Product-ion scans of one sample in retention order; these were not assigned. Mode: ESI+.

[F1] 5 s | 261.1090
Mid, 4-15%:
202.140 / 142.973 / 223.044 / 111.109 / 236.920
Top, 50-100%:
261.107

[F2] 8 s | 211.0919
Mid, 4-15%:
186.965 / 130.004 / 164.043 / 189.035 / 151.063 / 191.924 / 208.139 / 99.079 / 167.016 / 138.023
High, 15-50%:
105.028 / 150.058
Top, 50-100%:
149.057

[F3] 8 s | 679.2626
Mid, 4-15%:
487.894 / 624.611 / 353.033 / 622.034 / 365.174 / 541.304
High, 15-50%:
366.142 / 338.108
Top, 50-100%:
365.134 / 337.103

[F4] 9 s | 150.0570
Mid, 4-15%:
122.975 / 106.033 / 116.965 / 130.924 / 132.000
Top, 50-100%:
150.056 / 105.027

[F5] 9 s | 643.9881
High, 15-50%:
541.001 / 555.964 / 106.030 / 325.104 / 334.071 / 173.050 / 498.447 / 596.859 / 265.012 / 431.415 / 602.028 / 340.892 / 470.989 / 540.010 / 352.998 / 553.967 / 398.802 / 449.971 / 583.854 / 623.039 / 561.009
Top, 50-100%:
337.113 / 448.529 / 586.037

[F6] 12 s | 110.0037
Mid, 4-15%:
96.982 / 98.009 / 88.009 / 105.999 / 82.028 / 83.058 / 101.024
Top, 50-100%:
82.007 / 104.999 / 100.018 / 86.986 / 110.004

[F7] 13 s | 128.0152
Mid, 4-15%:
100.019 / 84.038 / 88.982 / 102.956 / 86.985 / 118.027
High, 15-50%:
110.003 / 84.954
Top, 50-100%:
128.014

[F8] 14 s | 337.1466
Low, 0-4%:
200.043 / 335.105 / 290.075 / 203.049
Top, 50-100%:
337.146

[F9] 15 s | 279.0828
Low, 0-4%:
263.127 / 130.044 / 189.021 / 200.050 / 191.036 / 209.046 / 239.037 / 244.109 / 149.036 / 236.041 / 139.049 / 148.061 / 126.052 / 197.097 / 214.106 / 116.067 / 185.023 / 242.094 / 81.025 / 208.066 / 268.940 / 162.047 / 201.047 / 163.026 / 182.049 / 172.093 / 123.041 / 124.057 / 188.043 / 220.061 / 160.190
Mid, 4-15%:
192.053 / 216.117 / 144.097
High, 15-50%:
262.128
Top, 50-100%:
279.082

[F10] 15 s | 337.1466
Low, 0-4%:
290.074 / 335.104 / 203.050 / 209.051 / 191.037 / 199.064 / 172.039
Mid, 4-15%:
200.042
Top, 50-100%:
337.147

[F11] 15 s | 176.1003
Mid, 4-15%:
113.066 / 116.067 / 115.081 / 130.091
High, 15-50%:
176.101
Top, 50-100%:
159.073

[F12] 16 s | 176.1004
Mid, 4-15%:
113.065 / 114.050
High, 15-50%:
176.099
Top, 50-100%:
159.073

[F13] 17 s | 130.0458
Low, 0-4%:
102.052
Mid, 4-15%:
112.082
High, 15-50%:
84.038
Top, 50-100%:
130.046

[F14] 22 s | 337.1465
Low, 0-4%:
132.098
Top, 50-100%:
337.146

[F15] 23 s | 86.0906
Mid, 4-15%:
86.138
High, 15-50%:
86.056
Top, 50-100%:
86.090

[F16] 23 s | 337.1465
Low, 0-4%:
132.097
Top, 50-100%:
337.146

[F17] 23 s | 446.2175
Mid, 4-15%:
86.090 / 149.056 / 133.102 / 167.088
High, 15-50%:
315.163
Top, 50-100%:
132.098

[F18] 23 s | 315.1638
Mid, 4-15%:
105.028 / 167.090 / 75.037 / 241.124
High, 15-50%:
315.165 / 131.066
Top, 50-100%:
149.056

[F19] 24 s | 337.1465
Low, 0-4%:
132.095
Top, 50-100%:
337.146

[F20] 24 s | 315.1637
Mid, 4-15%:
131.068 / 150.060 / 167.090 / 223.113 / 75.037
High, 15-50%:
315.166
Top, 50-100%:
149.057

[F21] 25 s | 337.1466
Low, 0-4%:
132.099
Top, 50-100%:
337.146

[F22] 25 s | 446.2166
Mid, 4-15%:
149.056 / 133.102
High, 15-50%:
315.165 / 86.091
Top, 50-100%:
132.098

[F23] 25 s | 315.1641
Mid, 4-15%:
105.028 / 131.067
High, 15-50%:
150.060 / 315.163
Top, 50-100%:
149.057

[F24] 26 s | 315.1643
Mid, 4-15%:
150.059 / 223.117
High, 15-50%:
315.165
Top, 50-100%:
149.056

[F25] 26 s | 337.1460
Low, 0-4%:
132.098 / 335.102 / 84.073 / 177.058
Top, 50-100%:
337.146

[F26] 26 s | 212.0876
Mid, 4-15%:
194.082 / 151.093 / 87.040 / 167.062 / 135.040 / 142.049 / 169.119 / 194.103 / 124.043 / 116.067 / 146.973 / 193.050 / 119.020 / 128.027 / 106.034 / 151.033 / 169.079
High, 15-50%:
126.051 / 162.053 / 105.028
Top, 50-100%:
149.057

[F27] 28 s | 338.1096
Low, 0-4%:
156.065 / 189.036 / 233.073 / 235.047 / 282.080 / 336.411 / 204.066 / 249.099
Mid, 4-15%:
177.056 / 322.138 / 336.109 / 314.041 / 260.057 / 185.056 / 321.157 / 189.075 / 235.016 / 223.061
Top, 50-100%:
338.108

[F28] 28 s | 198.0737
Low, 0-4%:
138.066 / 147.037 / 170.984 / 180.032 / 174.969 / 181.040 / 139.862
Mid, 4-15%:
151.035 / 126.050 / 114.056 / 165.053 / 179.069 / 125.060 / 137.047
Top, 50-100%:
198.073

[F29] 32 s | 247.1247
Mid, 4-15%:
144.062 / 195.018 / 233.038 / 118.045 / 142.079 / 149.017 / 228.058 / 202.097 / 130.082 / 190.075
High, 15-50%:
230.143 / 245.104 / 173.011 / 191.048 / 191.022 / 130.017 / 140.039 / 184.099 / 129.051 / 162.004 / 179.039 / 201.121 / 184.132 / 228.156 / 174.014 / 202.992 / 210.109 / 229.063 / 240.930 / 221.111 / 174.050 / 206.001 / 229.118
Top, 50-100%:
118.080 / 230.101 / 176.113

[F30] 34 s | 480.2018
Mid, 4-15%:
167.084 / 337.108 / 179.006 / 149.053
High, 15-50%:
120.076
Top, 50-100%:
166.084

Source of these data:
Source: Homo sapiens
Mass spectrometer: maXis
Sample: clinical group: healthy; material: skin
Project: DrugMetabolism
